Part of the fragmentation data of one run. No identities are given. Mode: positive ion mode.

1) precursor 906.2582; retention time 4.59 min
[355.0250,100]
[429.2681,82]
[359.1271,49]
[281.0660,39]
[226.9730,33]
[355.4240,30]
[298.9450,28]
[225.1660,26]
[430.1131,21]
[615.8050,18]
[419.7160,14]
[431.1010,14]
[285.2020,12]
[492.9430,12]

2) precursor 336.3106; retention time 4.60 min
[151.1460,100]
[89.0770,17]
[286.1610,9]
[133.0140,7]
[248.1781,7]
[319.1290,6]
[158.8900,6]
[112.9990,5]
[138.9090,4]

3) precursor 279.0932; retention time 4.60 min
[251.0811,100]
[148.9230,79]
[80.8840,71]
[200.9440,58]
[223.0810,44]
[167.1540,41]
[164.9240,34]
[219.1440,33]
[232.9730,30]
[195.0540,23]
[173.1260,19]
[204.9210,19]
[218.7870,11]
[179.0590,9]

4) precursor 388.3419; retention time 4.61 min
[129.0250,100]
[146.9940,88]
[111.1270,59]
[88.9030,37]
[371.3201,33]
[258.9611,29]
[133.1050,27]
[252.9261,21]
[328.7780,17]
[358.3490,16]
[275.1960,11]
[97.0530,11]
[241.1570,9]
[180.9190,7]

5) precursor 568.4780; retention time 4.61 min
[551.3750,100]
[133.0900,72]
[89.0690,30]
[551.8260,22]
[327.3720,11]
[509.2670,11]
[414.7860,10]
[104.9520,10]
[552.1600,9]
[301.3661,9]
[470.7110,9]
[177.0350,8]
[97.0050,8]
[127.0401,7]

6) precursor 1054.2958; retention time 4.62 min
[355.0590,100]
[221.1201,47]
[428.9081,34]
[225.1310,15]
[636.7380,13]
[503.4730,11]
[312.7270,9]
[463.0050,9]
[294.9280,8]
[359.2060,8]
[414.8650,8]
[401.0200,6]
[356.1350,5]
[509.0800,5]

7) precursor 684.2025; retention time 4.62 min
[429.1460,100]
[358.9870,21]
[355.0570,18]
[228.0951,17]
[221.1500,17]
[238.9981,13]
[227.0540,12]
[225.2261,12]
[269.1070,10]
[548.0730,9]
[288.9370,8]
[429.7290,8]
[575.5450,7]
[286.0830,7]

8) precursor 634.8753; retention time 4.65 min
[227.0051,100]
[158.9620,44]
[362.9240,40]
[361.1111,16]
[247.0640,14]
[498.9110,14]
[603.4450,14]
[430.8161,13]
[588.9760,9]
[521.0620,9]
[613.3800,7]
[297.2050,6]
[371.8371,6]
[453.0780,5]

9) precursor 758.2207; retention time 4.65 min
[281.0510,100]
[503.0790,89]
[429.0951,48]
[689.6520,35]
[341.0370,34]
[415.1090,28]
[355.0250,27]
[621.7421,13]
[689.9980,11]
[691.0840,11]
[281.6880,11]
[299.2030,10]
[265.0280,8]
[690.5290,8]

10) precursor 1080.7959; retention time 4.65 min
[1080.8051,100]
[133.0620,21]
[1063.7891,16]
[588.6110,10]
[227.2650,9]
[309.0981,9]
[341.2281,8]
[830.7131,7]
[177.1770,7]
[722.9150,6]
[253.9720,6]
[699.8000,6]
[793.1540,5]
[675.9390,5]

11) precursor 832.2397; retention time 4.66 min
[354.9961,100]
[281.0180,41]
[267.0310,28]
[815.4480,23]
[429.2740,19]
[250.9350,15]
[696.7100,12]
[764.5801,10]
[341.2020,9]
[415.0560,8]
[794.6060,7]
[355.3680,7]
[248.7790,7]
[295.1010,7]

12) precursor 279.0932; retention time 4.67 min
[251.0540,100]
[195.0411,81]
[148.9771,79]
[223.0501,72]
[80.9930,34]
[154.8520,21]
[194.2291,19]
[233.2660,19]
[218.2500,17]
[232.9510,17]
[86.9450,16]
[219.0750,15]
[261.0860,13]
[160.0530,13]

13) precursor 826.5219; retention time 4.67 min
[184.0610,100]
[643.5470,28]
[621.4610,20]
[758.6550,16]
[527.3370,11]
[560.8140,10]
[544.2131,9]
[228.0470,8]
[712.2070,8]
[138.0060,8]
[690.5731,8]
[538.2220,7]
[351.0430,7]
[689.4301,6]

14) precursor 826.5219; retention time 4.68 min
[683.5000,100]
[643.3881,31]
[671.4711,24]
[780.8461,14]
[758.8340,11]
[670.4600,11]
[712.5800,10]
[728.5630,10]
[672.3781,9]
[554.7120,8]
[723.3621,8]
[780.5000,7]
[572.3080,6]
[641.9830,6]

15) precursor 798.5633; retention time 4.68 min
[184.0910,100]
[780.6591,48]
[458.7751,11]
[533.1661,6]
[342.1190,5]
[104.0850,5]
[322.8400,4]
[312.9140,4]
[417.7540,4]

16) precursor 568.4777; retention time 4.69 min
[551.4310,100]
[89.0471,48]
[133.1030,42]
[177.1780,37]
[357.3920,25]
[327.4030,17]
[551.9540,14]
[313.1510,14]
[271.1060,13]
[229.0851,11]
[296.8911,11]
[228.0540,9]
[250.7660,9]
[221.0310,8]

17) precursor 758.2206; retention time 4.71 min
[281.1190,100]
[503.1940,86]
[355.0280,28]
[340.9351,22]
[429.1510,18]
[621.7570,17]
[740.5381,14]
[298.9530,13]
[341.2860,13]
[324.8410,12]
[573.4031,12]
[689.5110,12]
[415.0430,11]
[690.8880,11]

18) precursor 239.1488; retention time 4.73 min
[88.9700,100]
[133.1251,93]
[151.0231,24]
[165.0900,19]
[203.0890,10]
[90.8980,9]
[96.0331,8]
[134.0120,6]

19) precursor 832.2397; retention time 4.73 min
[355.1761,100]
[221.2260,13]
[281.0180,12]
[429.0120,11]
[492.7940,9]
[225.0670,9]
[298.8700,8]
[148.8901,8]
[503.4500,8]
[359.1380,7]
[424.8530,6]
[223.1061,5]
[418.6630,5]
[585.2010,5]

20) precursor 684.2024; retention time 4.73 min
[355.1211,100]
[221.2180,100]
[429.1730,56]
[148.9651,32]
[359.0690,31]
[428.8510,29]
[489.2770,19]
[340.9190,18]
[123.8430,17]
[115.1400,16]
[341.3730,15]
[175.0650,15]
[359.4351,15]
[329.2850,14]

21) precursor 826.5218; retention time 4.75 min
[184.1080,100]
[486.8260,22]
[643.4180,15]
[418.9200,12]
[418.0950,9]
[683.0950,7]
[494.1150,6]
[338.0020,5]
[644.6690,5]
[327.2440,5]
[419.6640,5]
[586.5920,5]

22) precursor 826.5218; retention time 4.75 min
[683.5040,100]
[671.3330,60]
[643.3720,43]
[554.6340,36]
[780.6461,33]
[690.5701,27]
[622.9180,25]
[672.5540,23]
[817.9950,22]
[750.8060,20]
[302.2580,20]
[794.9290,17]
[597.9531,16]
[723.4380,15]

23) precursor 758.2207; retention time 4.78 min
[281.0350,100]
[503.1151,60]
[429.0341,32]
[341.0521,31]
[415.0540,19]
[690.6620,15]
[621.6700,14]
[355.0520,12]
[689.8410,11]
[656.5131,8]
[622.7400,7]
[264.8860,7]
[573.5340,6]
[739.7690,5]

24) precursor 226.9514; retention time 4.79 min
[90.9280,100]
[159.0181,16]
[84.9291,15]
[125.9970,11]
[163.0010,5]

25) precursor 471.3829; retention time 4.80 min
[411.3350,100]
[69.0270,75]
[199.2311,51]
[393.2360,50]
[135.1151,41]
[257.1940,31]
[335.9850,29]
[301.2730,21]
[251.1930,20]
[395.2810,20]
[227.1791,19]
[269.2190,16]
[365.1640,15]
[288.9100,15]

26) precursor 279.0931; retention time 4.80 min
[148.9921,100]
[195.0231,62]
[222.9930,56]
[218.9640,47]
[251.0790,46]
[172.9690,14]
[233.2610,13]
[101.0270,10]
[159.2050,9]
[130.9380,7]
[243.7660,7]
[221.0920,6]
[209.0800,5]
[200.9741,5]

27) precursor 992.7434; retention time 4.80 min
[133.1290,100]
[117.1230,62]
[362.8600,58]
[584.6970,51]
[723.3020,49]
[585.1380,48]
[298.2790,42]
[975.8260,41]
[448.6710,38]
[414.2850,38]
[515.9010,33]
[670.5490,33]
[736.3310,31]
[628.7560,30]

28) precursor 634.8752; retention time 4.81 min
[226.9290,100]
[159.0580,44]
[363.1530,23]
[431.1340,22]
[346.8971,12]
[362.7030,10]
[323.2640,9]
[89.0080,7]
[227.9010,6]
[312.8740,6]
[567.4660,6]
[471.3970,6]
[467.1591,5]
[165.1860,5]

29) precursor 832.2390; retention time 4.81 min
[355.0721,100]
[221.1050,15]
[366.7630,12]
[541.9770,12]
[340.9470,12]
[345.0840,10]
[415.0500,9]
[815.6850,9]
[341.6580,9]
[474.9490,9]
[267.0291,8]
[463.7541,8]
[498.6520,7]
[358.9200,7]

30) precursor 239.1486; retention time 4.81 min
[89.0140,100]
[133.1010,66]
[90.9090,49]
[94.9650,24]
[160.9180,22]
[139.0550,15]
[136.9250,10]
[163.0620,10]
[123.0630,10]
[176.9470,8]
[151.0560,7]
[197.9340,7]
[181.1071,7]
[99.0080,7]

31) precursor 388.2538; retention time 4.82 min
[129.0500,100]
[146.9980,70]
[371.2201,50]
[132.9881,24]
[259.0930,23]
[334.8331,18]
[88.9980,16]
[177.0351,15]
[110.9090,15]
[70.8861,13]
[240.9810,7]
[183.0410,7]
[253.1240,7]
[252.7530,6]

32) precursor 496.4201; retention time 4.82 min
[283.1070,100]
[89.0230,43]
[271.2670,39]
[133.0261,35]
[479.4460,21]
[177.1030,19]
[209.0600,15]
[270.8830,9]
[381.3510,8]
[104.9920,8]
[479.8090,8]
[340.9120,7]
[294.9070,7]
[400.2350,7]

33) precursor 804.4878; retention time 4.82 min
[787.4630,100]
[736.7730,58]
[668.7740,56]
[683.3311,35]
[786.4531,16]
[532.7341,15]
[744.4650,15]
[735.9081,14]
[787.8740,14]
[547.2831,14]
[419.2360,14]
[600.8800,13]
[745.4940,13]
[743.5001,12]

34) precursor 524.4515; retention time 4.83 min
[507.3781,100]
[133.0911,37]
[89.0150,28]
[177.0710,25]
[283.3441,14]
[507.7191,13]
[313.1481,9]
[195.0680,8]
[401.0250,7]
[70.9020,7]
[111.1260,6]
[463.2580,5]
[320.9410,5]

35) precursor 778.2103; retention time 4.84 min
[354.9741,100]
[709.6970,98]
[371.0240,81]
[731.7660,49]
[429.1690,34]
[642.0150,29]
[641.6561,28]
[710.8580,27]
[266.9900,24]
[585.9670,24]
[445.0771,20]
[650.7150,20]
[355.2770,18]
[743.3170,17]

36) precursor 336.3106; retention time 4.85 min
[151.0270,100]
[89.0460,25]
[292.2660,11]
[244.9080,9]
[271.9340,8]
[224.8170,8]
[226.9340,7]
[172.0710,6]
[223.1870,4]
[133.0460,4]

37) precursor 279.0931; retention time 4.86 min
[223.1540,100]
[195.0360,56]
[148.9140,41]
[219.1560,39]
[166.9991,31]
[164.8410,29]
[201.0080,25]
[250.9880,19]
[221.2670,14]
[191.2311,13]
[204.9290,13]
[260.9290,10]
[210.8921,8]
[108.0100,7]

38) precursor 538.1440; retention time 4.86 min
[223.1040,100]
[281.0280,37]
[299.1000,32]
[225.0390,29]
[285.0080,14]
[503.1720,12]
[301.1880,10]
[283.0181,10]
[133.1381,9]
[372.1430,6]
[264.8710,6]
[417.1170,6]
[505.2940,6]
[129.9930,5]

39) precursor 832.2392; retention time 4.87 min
[354.9821,100]
[299.1070,24]
[221.0930,23]
[288.8971,22]
[429.2970,19]
[405.2010,16]
[474.7810,16]
[355.3560,15]
[280.9220,12]
[225.2490,10]
[641.6740,9]
[298.3700,9]
[239.2110,9]
[149.0400,9]

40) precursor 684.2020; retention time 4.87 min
[359.1050,100]
[429.0940,52]
[221.1281,44]
[355.0340,39]
[341.0730,20]
[401.1170,13]
[268.9930,11]
[298.9230,11]
[373.3440,9]
[284.9280,9]
[276.8100,9]
[88.9760,9]
[238.9080,8]
[242.9200,8]

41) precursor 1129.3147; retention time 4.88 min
[355.0702,100]
[429.0883,84]
[984.0878,70]
[901.0804,67]
[544.9717,64]
[267.2994,60]
[321.1742,59]
[145.0923,42]
[109.9788,32]

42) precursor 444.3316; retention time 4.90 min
[427.3781,100]
[315.1320,84]
[133.0820,24]
[88.9960,24]
[209.1530,19]
[128.9920,18]
[174.9260,14]
[165.0931,11]
[85.0960,11]
[233.0090,10]
[304.1490,9]
[277.1591,9]
[251.1490,8]
[287.1070,7]

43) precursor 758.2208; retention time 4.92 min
[281.0620,100]
[503.0480,80]
[429.1240,51]
[341.0070,30]
[415.1450,20]
[355.0330,20]
[711.7160,11]
[248.9101,11]
[324.9810,10]
[689.8370,8]
[695.7580,6]
[573.4901,6]
[221.1610,4]

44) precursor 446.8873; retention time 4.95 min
[242.8800,100]
[227.0101,30]
[106.9881,25]
[90.9210,18]
[174.7970,18]
[178.1700,15]
[347.2931,13]
[243.7880,11]
[311.1780,11]
[379.2660,10]
[105.0410,9]
[73.0500,8]
[393.1480,8]
[130.9470,7]

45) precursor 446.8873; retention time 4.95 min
[378.9211,100]
[310.9510,37]
[242.8730,22]
[429.2240,15]
[438.7380,14]
[400.7040,9]
[362.8540,5]
[428.7970,5]
[445.3030,4]
[226.9380,4]
[437.7580,4]

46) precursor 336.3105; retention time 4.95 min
[151.0151,100]
[88.9710,50]
[164.9580,15]
[90.9020,12]
[171.0811,11]
[226.9990,10]
[158.8620,8]
[300.9480,6]
[319.3920,6]
[135.0770,5]
[170.0410,5]
[250.7910,5]
[133.0620,4]

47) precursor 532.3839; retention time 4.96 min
[515.4240,100]
[133.0970,38]
[233.1231,24]
[487.3520,16]
[371.0030,12]
[463.7531,11]
[209.1380,10]
[277.1641,10]
[300.9970,10]
[89.0930,8]
[265.9751,7]
[316.7020,7]
[273.1920,7]
[207.2170,7]

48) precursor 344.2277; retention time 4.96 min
[327.2080,100]
[133.1520,77]
[88.9440,46]
[303.2010,19]
[283.3280,19]
[150.9210,15]
[287.2550,12]
[208.0850,11]
[203.2390,11]
[80.9821,10]
[115.0070,9]
[239.2360,8]
[281.1440,8]
[204.9370,8]

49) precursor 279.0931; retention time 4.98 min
[223.0550,100]
[250.9970,82]
[149.0330,73]
[201.1700,41]
[219.0481,39]
[80.8730,39]
[232.9151,31]
[176.9520,25]
[164.8751,22]
[221.0370,18]
[166.9960,17]
[116.9631,13]
[234.2530,9]
[120.9760,7]

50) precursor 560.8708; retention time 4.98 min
[288.8960,100]
[221.0920,22]
[220.0500,11]
[356.7041,10]
[496.1000,6]
[272.7380,5]
[106.9631,5]
[514.8381,5]

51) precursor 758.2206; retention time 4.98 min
[281.0440,100]
[503.0770,47]
[429.0681,45]
[341.0470,24]
[415.0080,17]
[248.9621,17]
[689.8130,15]
[573.5920,15]
[711.8621,13]
[299.0680,10]
[264.9090,10]
[622.1591,9]
[325.0230,9]
[326.9640,9]

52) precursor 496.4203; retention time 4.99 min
[283.1311,100]
[271.0990,34]
[89.0680,25]
[177.0960,21]
[375.0870,17]
[292.9740,15]
[133.0450,15]
[436.1180,12]
[344.7600,12]
[379.1320,11]
[86.8750,10]
[479.1480,9]
[239.0970,9]
[159.0710,7]

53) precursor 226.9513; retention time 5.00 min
[90.9850,100]
[85.0020,15]
[158.9741,13]
[125.9080,12]

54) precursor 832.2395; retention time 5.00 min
[355.0540,100]
[345.1380,16]
[513.2801,15]
[434.9560,10]
[285.0291,10]
[133.0311,10]
[354.4120,9]
[355.3840,9]
[220.9330,8]
[302.9350,7]
[281.1440,7]
[488.4760,7]
[235.1120,7]
[355.7420,7]

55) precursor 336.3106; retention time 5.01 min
[151.0910,100]
[85.0900,20]
[88.9960,10]
[318.3060,10]
[133.0660,10]
[91.0260,8]
[71.9430,7]
[307.9020,5]
[320.2550,4]
[109.0330,4]

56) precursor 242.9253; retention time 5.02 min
[106.9590,100]
[200.9751,36]
[177.8971,34]
[175.0821,23]
[99.0410,16]
[215.9501,16]
[183.9220,15]
[113.9620,14]
[157.0660,13]
[165.1661,11]
[226.1970,11]
[98.0460,11]
[113.0981,10]
[197.0950,9]

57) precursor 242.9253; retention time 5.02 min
[174.9090,100]
[225.1561,15]
[182.9790,9]
[226.1150,7]
[200.9810,7]
[202.0821,5]

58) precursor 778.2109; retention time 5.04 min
[709.8130,100]
[355.0780,74]
[371.1330,63]
[641.7920,49]
[266.8000,30]
[429.0741,29]
[732.4740,27]
[719.6430,25]
[760.6201,25]
[341.0200,24]
[760.0870,20]
[624.8130,19]
[743.4470,16]
[574.0220,16]

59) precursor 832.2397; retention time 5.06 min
[355.1050,100]
[298.9671,30]
[429.2840,19]
[281.2370,13]
[358.8570,12]
[285.1601,11]
[221.0421,10]
[149.0130,9]
[356.2620,8]
[358.4160,8]
[563.6720,7]
[345.7820,6]
[206.9070,6]
[488.9400,5]

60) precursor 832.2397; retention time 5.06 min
[355.1460,100]
[266.8830,24]
[429.0830,21]
[281.0280,19]
[763.6100,15]
[248.8730,12]
[281.3360,10]
[764.5110,8]
[695.7571,8]
[341.3470,7]
[265.0240,7]
[794.4650,6]
[502.9471,5]
[444.2191,5]

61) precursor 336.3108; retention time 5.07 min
[151.1310,100]
[224.9160,14]
[319.1340,10]
[300.7850,10]
[313.7410,10]
[133.0610,9]
[286.8190,8]
[200.9930,8]
[158.8710,6]

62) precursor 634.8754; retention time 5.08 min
[226.9180,100]
[363.1000,17]
[430.8571,15]
[362.7260,13]
[158.9200,11]
[294.9171,7]
[405.1060,6]
[122.1250,5]
[305.0480,4]
[428.4690,4]

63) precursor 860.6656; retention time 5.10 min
[843.6810,100]
[792.8220,19]
[385.3571,11]
[724.8040,8]
[656.9600,7]
[341.3860,7]
[591.3270,5]
[843.2730,5]
[711.5570,4]
[787.0131,4]

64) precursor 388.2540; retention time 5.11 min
[129.0130,100]
[146.9871,73]
[371.2950,41]
[111.0820,24]
[370.8871,23]
[89.1240,22]
[133.0280,20]
[259.0390,9]
[100.9760,8]
[337.1660,7]
[359.6690,5]
[185.0451,4]
[167.1621,4]

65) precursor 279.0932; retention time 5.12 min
[148.8930,100]
[223.0571,90]
[200.9891,49]
[250.9370,40]
[233.2550,27]
[129.0330,26]
[194.9800,19]
[260.8871,17]
[219.2050,12]
[232.7430,12]
[166.0150,11]
[173.0790,11]
[166.8730,10]
[242.9250,9]

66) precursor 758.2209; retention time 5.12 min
[298.9930,100]
[281.1071,63]
[354.9590,56]
[503.2161,47]
[429.0331,37]
[415.1071,30]
[183.8911,28]
[284.9110,24]
[91.0410,20]
[415.7170,18]
[345.2080,18]
[358.7550,15]
[299.3060,14]
[554.3050,13]

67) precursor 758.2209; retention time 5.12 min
[281.0470,100]
[503.0720,67]
[429.3200,26]
[341.0221,25]
[498.8450,18]
[414.8651,17]
[264.9740,15]
[355.1790,15]
[689.6740,14]
[248.9510,14]
[428.9730,13]
[573.3890,13]
[327.0670,10]
[712.7320,8]

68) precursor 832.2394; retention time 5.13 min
[355.0830,100]
[799.3240,24]
[221.0481,20]
[682.4861,16]
[281.0900,14]
[356.7601,13]
[503.1010,13]
[183.8240,13]
[361.2570,12]
[340.9271,11]
[316.9741,10]
[429.1790,9]
[283.0160,9]
[365.7640,8]

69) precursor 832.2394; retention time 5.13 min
[355.0901,100]
[281.1120,30]
[763.7690,20]
[503.0560,14]
[429.0990,10]
[266.9550,9]
[814.7061,8]
[340.9510,6]
[679.6280,5]
[325.1121,5]
[815.4661,5]
[414.9690,5]
[720.7380,5]
[696.6180,5]

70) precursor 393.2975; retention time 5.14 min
[195.0701,100]
[122.9671,40]
[377.3401,28]
[133.1201,25]
[290.0570,23]
[85.0150,21]
[282.0141,18]
[381.4360,13]
[174.8880,13]
[151.1680,13]
[190.7750,11]
[88.9500,10]
[106.9480,10]
[291.9120,8]

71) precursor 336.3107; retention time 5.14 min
[151.0350,100]
[219.9621,10]
[164.9400,9]
[223.2570,8]
[215.2540,7]
[226.9150,7]
[261.0810,6]
[275.9320,6]
[319.3190,5]

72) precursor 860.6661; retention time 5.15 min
[591.4821,100]
[665.4900,99]
[133.0210,93]
[453.0531,88]
[815.5230,71]
[843.6460,57]
[285.0400,56]
[347.0301,54]
[543.0201,45]
[288.9050,39]
[323.1860,37]
[520.7220,37]
[283.0190,37]
[610.7670,36]

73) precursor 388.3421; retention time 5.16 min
[129.0230,100]
[147.0740,88]
[371.1371,78]
[111.0201,61]
[89.0310,36]
[259.1590,18]
[91.1110,18]
[347.0070,13]
[241.0200,12]
[252.1300,10]
[283.3290,8]
[176.9410,7]
[191.0740,7]
[101.1130,6]

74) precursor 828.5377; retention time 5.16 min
[184.0140,100]
[683.5710,22]
[227.0591,15]
[692.6780,14]
[630.4401,9]
[352.8410,6]
[364.0840,6]
[433.8770,4]

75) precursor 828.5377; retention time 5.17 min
[683.5810,100]
[725.5370,87]
[760.8360,45]
[692.8771,36]
[556.9620,33]
[782.5900,30]
[624.7231,23]
[754.6320,22]
[489.0540,12]
[712.5550,11]
[430.8870,10]
[692.3781,10]
[682.2080,8]
[684.6301,8]

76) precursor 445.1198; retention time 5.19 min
[359.0140,100]
[429.1720,27]
[341.1820,24]
[91.1271,19]
[148.9790,17]
[73.0400,11]
[315.9791,11]
[340.8230,9]
[428.2610,9]
[362.0610,8]
[308.7900,7]
[225.1020,6]
[283.2760,6]
[431.2000,6]

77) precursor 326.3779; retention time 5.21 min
[183.0411,100]
[309.1820,97]
[186.1810,64]
[280.1140,47]
[308.2800,24]
[250.9390,21]
[184.2081,19]
[281.9731,14]
[309.7520,14]
[197.0710,13]
[232.9850,12]
[214.9390,11]
[240.9191,10]
[308.8080,10]

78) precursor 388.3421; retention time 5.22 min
[129.0410,100]
[147.1230,71]
[111.0860,66]
[371.3830,34]
[259.1260,24]
[347.1270,15]
[221.1551,14]
[266.7790,10]
[287.0941,9]
[159.0100,9]
[107.0120,9]
[194.9800,8]
[133.0450,8]
[252.7150,7]

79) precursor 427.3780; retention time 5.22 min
[312.6651,100]
[187.0560,66]
[269.1390,52]
[105.1140,48]
[129.1080,46]
[147.0090,38]
[300.0950,30]
[118.9080,27]
[111.0380,27]
[287.2600,26]
[340.9490,23]
[68.9850,22]
[369.9590,21]
[244.8710,16]

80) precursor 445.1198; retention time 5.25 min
[358.9961,100]
[341.0430,36]
[429.1670,33]
[149.0130,21]
[72.9240,14]
[90.8811,10]
[358.1630,9]
[308.9260,8]
[428.7701,8]
[225.0330,8]
[175.1680,6]
[316.2590,5]
[370.9940,5]
[325.1151,5]

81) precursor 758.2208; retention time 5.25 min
[281.0041,100]
[503.1031,70]
[340.9260,38]
[429.1170,33]
[415.0400,21]
[354.9870,18]
[689.9290,11]
[573.5781,11]
[264.8890,10]
[690.6700,10]
[621.7421,8]
[502.5440,7]
[498.9910,6]
[282.1040,6]

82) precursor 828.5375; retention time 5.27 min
[184.0551,100]
[363.2780,13]
[227.0140,12]
[685.6530,12]
[754.4810,10]
[216.9431,9]
[488.8221,9]
[450.3060,9]
[222.0740,8]
[544.3180,8]
[90.8600,7]
[133.1050,7]
[353.0990,6]
[503.9210,5]

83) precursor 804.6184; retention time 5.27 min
[787.6240,100]
[661.5310,66]
[414.2340,63]
[413.2560,61]
[736.7061,19]
[787.1851,17]
[417.3551,13]
[668.8130,10]
[743.4910,8]
[373.1941,8]
[758.5220,7]
[662.0320,7]
[414.8340,7]
[600.8710,7]

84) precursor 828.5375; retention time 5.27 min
[725.5560,100]
[685.5630,28]
[643.4810,27]
[692.8021,22]
[683.4960,21]
[672.4611,21]
[624.8020,18]
[760.7670,17]
[671.4330,14]
[782.7631,14]
[674.6110,12]
[754.4111,10]
[724.7110,10]
[645.4691,9]

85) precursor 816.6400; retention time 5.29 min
[799.7190,100]
[133.0570,70]
[184.0470,61]
[177.1060,58]
[220.9971,45]
[385.4060,42]
[88.9981,41]
[341.3870,27]
[316.8280,26]
[547.3280,23]
[814.7930,22]
[238.9270,21]
[180.9470,17]
[278.9500,16]

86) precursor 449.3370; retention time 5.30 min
[90.9190,100]
[356.0040,76]
[388.1360,45]
[403.1400,42]
[320.1030,41]
[244.7940,36]
[123.9020,34]
[360.8881,33]
[158.8010,30]

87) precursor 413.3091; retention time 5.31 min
[189.0121,100]
[301.2060,81]
[170.9180,26]
[301.8451,11]
[226.8730,6]
[302.2070,6]

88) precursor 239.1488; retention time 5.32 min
[89.0400,100]
[133.0630,48]
[150.9950,11]
[202.9370,11]
[90.8880,10]
[71.0640,8]
[72.9200,8]
[110.8911,6]
[180.8270,6]
[195.2350,6]
[161.1430,6]
[197.0750,6]
[220.9460,5]

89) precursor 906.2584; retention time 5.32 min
[359.0601,100]
[354.9570,70]
[428.9991,65]
[221.0730,38]
[355.3270,36]
[429.4011,35]
[503.1370,26]
[226.8021,24]
[295.1500,21]
[166.9470,16]
[587.7720,15]
[239.0150,14]
[873.5190,13]
[362.7990,10]

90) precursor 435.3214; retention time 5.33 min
[149.0540,100]
[166.9521,36]
[71.0410,27]
[254.8100,10]
[391.2881,8]
[419.1090,6]
[279.1050,4]

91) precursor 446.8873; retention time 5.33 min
[242.9570,100]
[333.0031,30]
[360.8570,23]
[307.1220,18]
[169.0211,18]
[226.8561,16]
[328.8820,15]
[430.3240,14]
[91.0460,14]
[359.1420,11]
[400.7330,10]
[431.1760,9]
[175.1250,9]
[107.8700,8]

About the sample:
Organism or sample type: Komagataella phaffii
Acquired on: Orbitrap ID-X
This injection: method: reverse phase, positive mode, MSn (MS3) on Orbitrap ID-X; material: yeast cells
Study: Komagataella phaffii lipids RP IDX
Keywords: yeast, RP, lipids
MassIVE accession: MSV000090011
